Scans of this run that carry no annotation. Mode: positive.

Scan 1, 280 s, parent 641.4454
81.025 [6]
121.027 [6]
121.064 [18]
137.098 [9]
149.064 [22]
167.077 [7]
177.063 [38]
181.094 [21]
195.075 [16]
201.141 [32]
209.092 [40]
213.087 [10]
227.051 [6]
227.104 [8]
241.086 [10]
241.123 [9]
255.103 [10]
287.132 [12]
395.250 [14]
399.284 [8]
413.263 [12]
427.279 [16]
428.279 [5]
441.258 [76]
442.263 [11]
443.258 [6]
445.294 [12]
459.306 [15]
473.288 [100]
474.290 [26]
475.292 [7]
487.305 [46]
488.304 [17]
505.316 [25]
506.321 [9]
639.377 [12]

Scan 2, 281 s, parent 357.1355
87.978 [5]
97.022 [2]
107.007 [2]
111.008 [2]
123.045 [4]
125.057 [2]
133.029 [2]
142.904 [14]
144.899 [3]
155.071 [2]
157.069 [2]
160.918 [3]
163.080 [2]
167.043 [2]
169.056 [2]
175.080 [2]
284.280 [2]
354.366 [3]
355.140 [16]
355.266 [2]
355.362 [6]
357.135 [100]

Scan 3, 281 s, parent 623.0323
269.918 [4]
287.931 [4]
289.927 [4]
291.921 [5]
331.939 [10]
351.950 [8]
393.960 [15]
413.969 [11]
415.964 [13]
455.982 [16]
457.978 [4]
475.987 [20]
477.983 [33]
540.003 [90]
541.005 [10]
558.014 [29]
559.015 [4]
623.032 [100]

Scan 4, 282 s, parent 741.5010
137.098 [7]
189.100 [11]
201.143 [9]
217.098 [15]
235.111 [7]
245.098 [8]
249.128 [18]
263.110 [6]
277.124 [21]
278.130 [6]
281.159 [6]
295.139 [11]
309.154 [23]
355.160 [12]
387.190 [7]
467.306 [6]
481.295 [6]
495.308 [25]
496.310 [6]
499.339 [11]
513.320 [13]
527.336 [29]
528.339 [7]
541.316 [61]
542.321 [15]
543.322 [6]
545.348 [6]
559.363 [16]
560.372 [9]
573.345 [100]
574.347 [30]
575.343 [10]
587.359 [56]
588.364 [20]
605.372 [34]
606.376 [10]

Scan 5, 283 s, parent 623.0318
289.925 [6]
331.940 [9]
351.946 [7]
353.943 [4]
373.953 [4]
393.961 [19]
395.956 [4]
413.968 [12]
415.964 [12]
455.980 [17]
457.976 [5]
475.988 [20]
477.984 [31]
478.983 [4]
540.003 [88]
541.006 [10]
558.014 [28]
623.033 [100]

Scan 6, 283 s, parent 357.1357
111.007 [4]
119.051 [4]
121.030 [3]
123.000 [3]
123.042 [5]
125.024 [4]
125.062 [4]
127.075 [6]
137.061 [4]
139.039 [4]
142.906 [91]
144.902 [12]
151.116 [3]
160.916 [4]
175.082 [7]
191.117 [3]
275.176 [9]
354.363 [12]
355.141 [100]
355.269 [10]
355.367 [9]
357.135 [67]

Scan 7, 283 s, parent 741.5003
137.097 [9]
184.043 [7]
189.099 [12]
201.141 [6]
217.099 [16]
218.105 [4]
245.096 [13]
249.129 [13]
263.111 [5]
267.138 [4]
277.126 [24]
295.139 [13]
309.153 [17]
355.163 [12]
387.193 [9]
435.285 [5]
481.289 [7]
495.310 [17]
496.308 [6]
499.335 [5]
513.323 [12]
527.335 [18]
528.344 [7]
541.317 [75]
542.318 [21]
545.345 [5]
559.365 [12]
573.345 [100]
574.347 [29]
575.347 [8]
587.360 [39]
588.366 [12]
589.363 [5]
605.373 [26]
606.373 [11]
607.375 [5]

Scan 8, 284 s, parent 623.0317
289.927 [4]
331.940 [9]
351.946 [8]
353.943 [4]
393.960 [17]
413.970 [11]
415.964 [11]
455.980 [17]
457.975 [5]
475.987 [19]
477.984 [34]
540.003 [86]
541.006 [10]
558.014 [28]
623.032 [100]

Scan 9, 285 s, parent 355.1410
85.022 [4]
95.007 [4]
95.042 [3]
103.034 [4]
110.019 [3]
121.063 [6]
123.041 [4]
137.059 [3]
142.057 [2]
142.904 [100]
144.904 [5]
147.084 [3]
149.066 [5]
167.038 [2]
275.175 [9]
279.176 [2]
284.275 [4]
321.904 [4]
352.347 [6]
353.349 [8]
355.140 [99]

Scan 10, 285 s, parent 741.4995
118.012 [7]
138.101 [7]
171.087 [7]
184.045 [18]
189.100 [11]
201.140 [15]
217.098 [19]
245.098 [10]
249.124 [11]
277.126 [30]
295.133 [9]
309.154 [10]
355.164 [11]
387.193 [13]
453.295 [7]
495.264 [10]
495.310 [17]
499.343 [8]
513.321 [23]
527.336 [23]
541.319 [96]
542.319 [23]
543.324 [8]
551.327 [15]
559.370 [10]
573.343 [100]
574.347 [23]
587.362 [30]
588.365 [12]
605.369 [23]
606.376 [8]
607.396 [10]
738.510 [7]
738.620 [12]
739.527 [11]
739.635 [10]

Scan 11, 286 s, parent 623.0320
269.918 [4]
287.931 [4]
289.926 [7]
290.910 [4]
331.940 [10]
333.935 [4]
349.951 [4]
351.948 [9]
353.943 [5]
373.952 [4]
393.960 [20]
395.958 [5]
413.969 [13]
415.962 [12]
455.980 [17]
457.978 [6]
475.988 [19]
477.984 [34]
478.982 [4]
540.002 [92]
541.005 [10]
558.014 [30]
559.016 [5]
623.032 [100]

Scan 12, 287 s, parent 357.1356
87.976 [5]
95.044 [3]
107.043 [3]
109.024 [3]
111.041 [3]
115.033 [3]
123.047 [5]
123.079 [3]
135.081 [3]
137.059 [4]
142.904 [45]
144.900 [4]
153.095 [3]
160.919 [3]
161.100 [3]
174.989 [3]
175.121 [3]
179.076 [4]
316.914 [4]
354.358 [4]
355.141 [40]
355.266 [3]
355.368 [7]
357.136 [100]

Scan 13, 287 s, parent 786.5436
80.985 [2]
87.000 [2]
115.037 [2]
117.053 [6]
122.059 [5]
124.050 [9]
157.071 [4]
157.089 [3]
175.105 [6]
184.045 [6]
186.097 [4]
215.123 [2]
215.139 [1]
233.152 [3]
313.186 [2]
331.198 [4]
371.227 [2]
389.242 [6]
447.287 [9]
448.287 [2]
505.331 [9]
551.325 [2]
561.360 [2]
563.373 [8]
564.379 [2]
607.390 [4]
621.416 [5]
622.423 [2]
663.454 [6]
664.458 [3]
679.460 [7]
680.462 [3]
737.511 [4]
738.517 [2]
783.547 [2]
786.545 [100]

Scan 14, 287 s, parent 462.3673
95.041 [1]
109.061 [1]
121.065 [1]
122.061 [1]
123.041 [1]
123.082 [1]
124.048 [1]
202.096 [1]
220.091 [1]
223.039 [1]
238.099 [1]
332.224 [12]
333.230 [3]
348.219 [4]
348.254 [3]
349.220 [1]
349.260 [2]
350.238 [6]
351.237 [2]
352.239 [1]
373.257 [1]
374.269 [1]
376.253 [1]
390.271 [2]
391.277 [6]
392.282 [1]
420.349 [1]
444.359 [2]
445.366 [1]
462.367 [100]

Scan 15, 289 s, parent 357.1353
87.978 [5]
107.049 [3]
109.060 [5]
113.025 [3]
123.043 [4]
137.059 [2]
139.079 [3]
142.905 [17]
144.907 [2]
147.041 [2]
163.106 [2]
169.058 [2]
175.086 [2]
179.083 [3]
187.128 [2]
203.120 [2]
256.246 [2]
354.361 [11]
355.142 [11]
355.279 [3]
355.363 [6]
357.136 [100]

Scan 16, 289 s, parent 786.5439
115.036 [2]
117.053 [8]
122.058 [11]
124.050 [8]
157.072 [8]
175.101 [4]
184.043 [9]
185.049 [3]
186.096 [5]
215.123 [3]
233.151 [6]
244.146 [2]
313.186 [2]
331.197 [3]
357.135 [2]
389.242 [5]
447.284 [7]
495.257 [2]
505.334 [8]
506.340 [3]
551.317 [3]
552.326 [2]
563.372 [8]
564.375 [2]
607.392 [7]
608.398 [3]
621.418 [9]
622.417 [2]
623.423 [2]
663.456 [7]
664.465 [5]
679.464 [9]
737.509 [6]
738.496 [2]
783.654 [2]
786.545 [100]

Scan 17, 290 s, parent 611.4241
80.988 [1]
115.073 [2]
116.078 [1]
117.053 [1]
123.005 [1]
123.044 [1]
163.121 [1]
173.124 [5]
231.172 [1]
311.204 [1]
357.138 [2]
369.256 [1]
371.226 [1]
387.258 [1]
429.275 [2]
445.313 [1]
574.279 [1]
609.289 [1]
609.335 [3]
609.429 [1]
609.485 [1]
611.424 [100]

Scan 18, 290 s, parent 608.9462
115.073 [61]
117.053 [25]
121.064 [11]
123.078 [8]
159.083 [11]
173.124 [100]
175.102 [9]
181.055 [9]
197.092 [11]
213.085 [9]
215.135 [9]
231.173 [17]
232.179 [8]
289.224 [10]
311.210 [9]
369.244 [10]
371.234 [20]
429.274 [9]
439.190 [9]
445.310 [14]
606.450 [11]
606.503 [13]
607.395 [18]
607.445 [9]

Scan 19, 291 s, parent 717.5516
95.041 [1]
99.036 [1]
107.044 [1]
108.051 [1]
109.025 [1]
117.057 [1]
123.079 [2]
124.049 [1]
125.057 [1]
135.081 [1]
151.113 [1]
157.064 [1]
161.100 [1]
184.046 [2]
197.054 [1]
233.127 [1]
237.090 [1]
265.087 [1]
267.058 [1]
268.107 [1]
293.174 [1]
307.114 [1]
309.110 [1]
327.126 [1]
353.142 [1]
357.131 [2]
383.155 [1]
495.266 [3]
551.326 [3]
607.386 [4]
663.456 [1]
714.534 [1]
715.361 [1]
715.401 [1]
715.540 [5]
717.551 [100]

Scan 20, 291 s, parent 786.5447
97.022 [4]
117.052 [4]
122.058 [13]
123.058 [4]
124.049 [33]
125.050 [4]
137.024 [3]
175.104 [13]
184.045 [30]
186.097 [6]
215.116 [3]
233.154 [6]
237.089 [5]
255.141 [4]
394.336 [3]
445.261 [3]
447.284 [12]
448.288 [8]
487.322 [3]
495.264 [5]
503.315 [4]
505.327 [13]
506.336 [4]
551.326 [4]
563.374 [8]
607.389 [16]
608.387 [8]
619.420 [3]
621.414 [11]
663.454 [15]
664.459 [7]
679.460 [8]
680.471 [4]
737.508 [7]
783.662 [4]
786.546 [100]

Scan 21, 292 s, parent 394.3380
134.061 [11]
135.065 [1]
322.239 [6]
323.245 [4]
324.251 [1]
357.136 [1]
394.337 [100]

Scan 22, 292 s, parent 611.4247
80.985 [2]
115.072 [3]
117.053 [1]
124.050 [1]
173.124 [8]
195.073 [2]
231.177 [2]
253.088 [1]
295.137 [1]
307.137 [1]
309.157 [1]
383.134 [2]
384.136 [1]
429.272 [1]
439.196 [12]
440.195 [2]
441.201 [1]
445.307 [1]
495.262 [11]
496.266 [6]
551.328 [5]
552.332 [2]
553.357 [1]
573.306 [3]
609.302 [2]
609.343 [8]
611.425 [100]

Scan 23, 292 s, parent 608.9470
58.999 [10]
111.080 [15]
115.074 [20]
116.079 [17]
117.052 [18]
121.064 [14]
173.124 [75]
179.078 [10]
181.054 [9]
193.094 [10]
237.088 [19]
309.157 [15]
357.138 [17]
369.253 [13]
371.232 [14]
387.262 [12]
389.240 [10]
394.338 [32]
439.194 [100]
440.197 [12]
495.262 [58]
496.262 [12]
503.344 [9]
521.345 [13]
531.347 [13]
551.328 [28]
552.330 [13]
605.508 [9]
606.357 [10]
607.307 [9]
607.381 [17]
607.438 [16]

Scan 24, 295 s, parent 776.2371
72.999 [3]
91.014 [3]
149.011 [3]
167.025 [10]
223.041 [32]
224.042 [5]
225.021 [11]
239.074 [3]
266.980 [3]
281.033 [6]
284.992 [24]
285.993 [5]
297.067 [9]
298.068 [3]
299.046 [53]
300.046 [14]
301.044 [7]
303.005 [5]
341.006 [5]
355.058 [100]
356.059 [32]
357.056 [19]
358.057 [4]
359.017 [42]
360.017 [13]
361.016 [7]
371.090 [30]
372.091 [11]
373.075 [8]
415.029 [5]
429.081 [21]
430.082 [10]
431.080 [5]
445.113 [8]
446.114 [3]
503.105 [3]

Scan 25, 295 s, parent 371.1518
72.998 [6]
91.013 [5]
123.005 [5]
123.045 [4]
124.054 [4]
147.043 [4]
147.082 [5]
167.077 [4]
169.005 [5]
169.055 [4]
179.040 [3]
189.099 [4]
209.057 [6]
223.073 [4]
235.115 [4]
266.978 [3]
267.981 [5]
268.963 [4]
284.008 [3]
284.993 [19]
285.988 [6]
286.990 [3]
299.048 [9]
303.005 [7]
368.374 [6]
368.414 [21]
369.284 [4]
369.420 [6]
371.152 [100]

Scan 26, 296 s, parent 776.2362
72.999 [5]
91.014 [4]
149.012 [5]
167.025 [13]
223.040 [35]
224.041 [7]
225.020 [15]
226.020 [3]
239.073 [4]
266.982 [3]
281.034 [6]
284.992 [28]
285.993 [6]
286.990 [4]
297.066 [9]
299.046 [58]
300.047 [14]
301.044 [8]
303.004 [6]
341.004 [5]
355.058 [100]
356.058 [32]
357.056 [19]
358.057 [5]
359.017 [50]
360.018 [15]
361.015 [8]
371.090 [29]
372.091 [9]
373.074 [9]
374.075 [3]
415.028 [5]
429.081 [19]
430.081 [8]
431.081 [5]
445.114 [6]

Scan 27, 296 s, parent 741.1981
72.999 [6]
91.014 [6]
147.033 [3]
149.012 [15]
167.025 [46]
168.026 [5]
221.060 [4]
225.020 [21]
226.021 [3]
239.073 [29]
240.075 [6]
241.071 [3]
281.034 [10]
282.035 [3]
284.992 [10]
285.993 [3]
299.045 [100]
300.047 [25]
301.043 [17]
341.005 [5]
342.988 [3]
344.965 [16]
345.966 [5]
346.961 [3]
355.059 [16]
356.059 [4]
359.017 [52]
360.017 [17]
361.015 [9]
415.028 [21]
416.029 [10]
417.027 [6]
429.080 [6]
503.104 [3]
738.629 [5]
739.630 [3]

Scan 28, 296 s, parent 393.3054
69.022 [5]
109.062 [13]
121.064 [7]
123.050 [4]
134.061 [91]
135.064 [12]
148.079 [26]
148.988 [9]
149.076 [4]
171.087 [6]
183.091 [9]
185.106 [6]
211.118 [5]
213.101 [6]
214.110 [4]
215.118 [6]
223.126 [4]
224.134 [11]
225.022 [5]
225.139 [4]
227.118 [5]
241.140 [8]
251.149 [7]
253.139 [21]
254.137 [5]
267.156 [4]
268.164 [100]
269.167 [31]
322.239 [77]
323.244 [30]
335.172 [5]
336.258 [10]
337.264 [19]
391.198 [5]
391.238 [5]
393.306 [43]

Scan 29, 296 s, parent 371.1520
95.044 [5]
109.024 [3]
109.060 [2]
123.006 [2]
123.042 [3]
124.048 [2]
159.048 [3]
179.039 [2]
284.995 [3]
285.986 [2]
299.052 [2]
303.005 [3]
368.374 [6]
368.412 [14]
369.131 [3]
369.179 [4]
369.380 [4]
369.418 [6]
371.154 [100]

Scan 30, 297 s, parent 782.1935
104.066 [24]
122.059 [30]
124.050 [15]
132.067 [11]
184.045 [29]
223.037 [17]
224.042 [10]
227.019 [8]
284.993 [9]
285.989 [8]
286.990 [6]
299.046 [19]
300.046 [10]
301.046 [18]
302.047 [8]
355.051 [8]
356.059 [25]
357.060 [22]
358.057 [23]
360.022 [12]
361.018 [10]
362.017 [7]
373.091 [6]
394.336 [6]
431.078 [8]
495.271 [7]
498.372 [9]
551.316 [6]
607.394 [6]
663.463 [6]
684.442 [6]
778.605 [6]
779.566 [8]
779.624 [7]
780.637 [100]
782.192 [67]

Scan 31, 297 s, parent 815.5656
99.039 [2]
115.035 [2]
117.053 [5]
133.050 [2]
145.088 [3]
157.070 [2]
157.090 [2]
175.104 [4]
186.096 [5]
233.153 [3]
291.198 [2]
299.046 [3]
313.186 [2]
331.194 [3]
355.060 [3]
359.011 [2]
371.088 [2]
371.229 [2]
389.243 [7]
390.243 [3]
394.337 [2]
447.287 [9]
505.332 [5]
563.376 [8]
564.382 [2]
589.481 [3]
621.419 [6]
622.420 [2]
640.952 [2]
679.461 [5]
680.468 [2]
737.504 [6]
738.508 [4]
795.547 [2]
813.590 [2]
815.566 [100]

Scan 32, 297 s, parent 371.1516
89.017 [3]
95.008 [4]
99.004 [3]
105.028 [4]
113.018 [6]
115.036 [5]
121.064 [8]
123.041 [10]
125.056 [3]
137.062 [5]
175.121 [3]
183.035 [3]
195.074 [3]
209.053 [6]
210.071 [3]
223.072 [4]
285.177 [3]
299.045 [3]
368.376 [8]
368.415 [19]
369.167 [3]
369.428 [4]
371.152 [100]

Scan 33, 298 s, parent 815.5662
99.039 [2]
117.053 [6]
157.071 [3]
157.091 [3]
175.102 [3]
186.096 [6]
202.150 [2]
206.116 [2]
207.100 [2]
215.122 [2]
233.152 [5]
244.145 [2]
273.167 [2]
313.177 [2]
331.200 [3]
355.059 [2]
389.241 [8]
390.248 [3]
394.340 [2]
399.172 [3]
447.286 [9]
505.328 [5]
561.362 [3]
563.374 [9]
564.384 [2]
589.483 [2]
621.420 [6]
622.430 [2]
640.441 [3]
679.460 [8]
680.472 [3]
735.487 [2]
737.505 [14]
738.515 [3]
795.549 [4]
815.566 [100]

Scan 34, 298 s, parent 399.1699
93.027 [1]
109.024 [1]
119.047 [1]
123.044 [1]
123.078 [1]
124.047 [2]
125.056 [1]
133.030 [1]
135.044 [1]
139.037 [1]
141.054 [1]
142.904 [32]
144.901 [1]
151.080 [1]
151.115 [1]
160.916 [2]
163.122 [1]
175.115 [1]
181.056 [1]
191.079 [1]
245.207 [1]
311.118 [1]
311.277 [1]
319.209 [11]
320.213 [2]
357.140 [1]
396.341 [2]
396.426 [1]
397.284 [1]
397.340 [1]
399.169 [100]

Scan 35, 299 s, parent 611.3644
367.134 [3]
387.104 [10]
388.108 [3]
443.170 [38]
444.173 [12]
499.235 [100]
500.240 [36]
501.242 [6]
555.300 [23]
556.304 [9]
611.364 [5]

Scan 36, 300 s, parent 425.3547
71.038 [18]
79.008 [2]
81.024 [29]
82.029 [3]
85.056 [13]
109.025 [28]
123.043 [2]
127.039 [30]
128.043 [4]
149.100 [2]
155.038 [100]
156.042 [8]
173.054 [4]
200.211 [2]

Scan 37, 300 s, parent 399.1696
103.032 [1]
107.046 [1]
109.024 [2]
111.003 [1]
113.021 [1]
121.063 [2]
123.044 [2]
123.080 [1]
124.048 [1]
135.081 [1]
137.023 [1]
140.002 [1]
142.905 [33]
144.901 [2]
148.990 [1]
149.101 [1]
160.917 [2]
163.081 [1]
163.115 [1]
175.080 [1]
181.094 [1]
186.076 [1]
209.052 [1]
211.064 [1]
275.179 [1]
319.206 [10]
320.213 [2]
396.346 [2]
397.416 [1]
399.170 [100]

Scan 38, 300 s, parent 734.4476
122.059 [22]
123.056 [3]
124.050 [21]
236.125 [3]
297.224 [17]
371.153 [3]
399.165 [3]
443.170 [11]
444.176 [4]
447.341 [2]
474.377 [6]
499.236 [100]
500.238 [37]
501.243 [6]
555.301 [55]
556.303 [25]
557.306 [7]
611.364 [31]
612.368 [9]
613.385 [2]
731.568 [32]
732.571 [17]

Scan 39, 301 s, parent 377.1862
81.022 [3]
107.044 [4]
109.060 [7]
115.039 [4]
121.062 [3]
123.043 [5]
123.080 [4]
124.050 [9]
131.032 [4]
135.045 [4]
135.081 [6]
139.043 [5]
148.990 [4]
169.053 [4]
177.132 [3]
297.226 [100]
298.228 [23]
310.300 [3]
375.206 [3]

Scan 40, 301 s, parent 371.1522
81.025 [3]
95.043 [3]
97.024 [4]
111.043 [4]
113.021 [2]
123.042 [12]
123.079 [2]
131.051 [2]
133.069 [3]
137.060 [4]
149.064 [2]
179.079 [3]
209.051 [3]
263.152 [2]
266.978 [2]
312.317 [2]
368.375 [11]
368.412 [5]
369.167 [2]
369.381 [7]
369.417 [7]
371.152 [100]

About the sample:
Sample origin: Pseudo-nitzschia multistriata
Mass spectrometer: impact HD
Extract: methanol; C18 solid phase extraction
Material: culture supernatant (exometabolome)
Dataset: Pseudo-nitzschia multistriata
Accession: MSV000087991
